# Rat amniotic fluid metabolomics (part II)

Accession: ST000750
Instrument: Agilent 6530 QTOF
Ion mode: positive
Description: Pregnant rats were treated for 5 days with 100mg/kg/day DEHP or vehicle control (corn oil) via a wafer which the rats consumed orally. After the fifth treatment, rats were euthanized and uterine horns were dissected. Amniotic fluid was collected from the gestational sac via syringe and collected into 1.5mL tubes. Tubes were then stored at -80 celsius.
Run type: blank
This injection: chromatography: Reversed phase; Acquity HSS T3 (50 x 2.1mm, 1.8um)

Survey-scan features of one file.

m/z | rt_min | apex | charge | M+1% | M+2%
99.027 | 1.83 | 3.6e3 | - | - | -
58.066 | 1.84 | 2.8e4 | 1 | 6 | -
145.033 | 1.84 | 2.5e4 | 1 | 10 | 6
522.109 | 1.84 | 8.4e3 | 1 | 25 | 18
206.026 | 1.84 | 6.8e3 | - | - | -
73.012 | 1.84 | 5.9e3 | - | - | -
544.090 | 1.84 | 4.7e3 | - | - | -
246.012 | 1.85 | 7.2e3 | - | - | -
168.101 | 1.85 | 3.9e3 | - | - | -
261.144 | 1.89 | 5.4e3 | - | - | -
182.079 | 1.91 | 6.8e3 | - | - | -
249.055 | 1.91 | 6.3e3 | - | - | -
189.123 | 1.92 | 7.8e3 | 1 | 13 | -
166.030 | 1.94 | 3.8e3 | - | - | -
299.147 | 1.95 | 5.2e3 | - | - | -
262.165 | 1.96 | 1.0e4 | 1 | 15 | -
298.895 | 1.97 | 7.6e3 | 2 | 34 | -
398.191 | 1.97 | 4.3e3 | 3 | 69 | -
212.092 | 1.97 | 3.9e3 | - | - | -
174.992 | 1.98 | 3.9e3 | - | - | -
465.246 | 2.02 | 8.6e3 | 1 | 23 | -
224.615 | 2.02 | 6.8e3 | - | - | -
216.101 | 2.02 | 4.4e3 | 2 | 26 | -
203.139 | 2.03 | 1.4e4 | - | - | -
337.106 | 2.05 | 4.9e3 | - | - | -
110.010 | 2.05 | 3.8e3 | - | - | -
169.047 | 2.06 | 6.5e3 | - | - | -
184.042 | 2.06 | 4.7e3 | - | - | -
279.102 | 2.06 | 3.6e3 | 1 | 19 | -
458.273 | 2.09 | 9.9e3 | 1 | 31 | 6
294.101 | 2.12 | 3.7e3 | - | - | -
167.055 | 2.15 | 1.1e4 | - | - | -
136.070 | 2.17 | 3.7e3 | - | - | -
183.051 | 2.17 | 4.8e3 | - | - | -
343.168 | 2.20 | 9.1e3 | 3 | 45 | -
247.129 | 2.22 | 2.5e4 | 1 | 15 | 3
152.070 | 2.22 | 1.7e4 | - | - | -
350.084 | 2.22 | 1.0e4 | 1 | 18 | 4
183.529 | 2.22 | 4.7e3 | - | - | -
173.078 | 2.23 | 2.3e4 | 1 | 8 | -
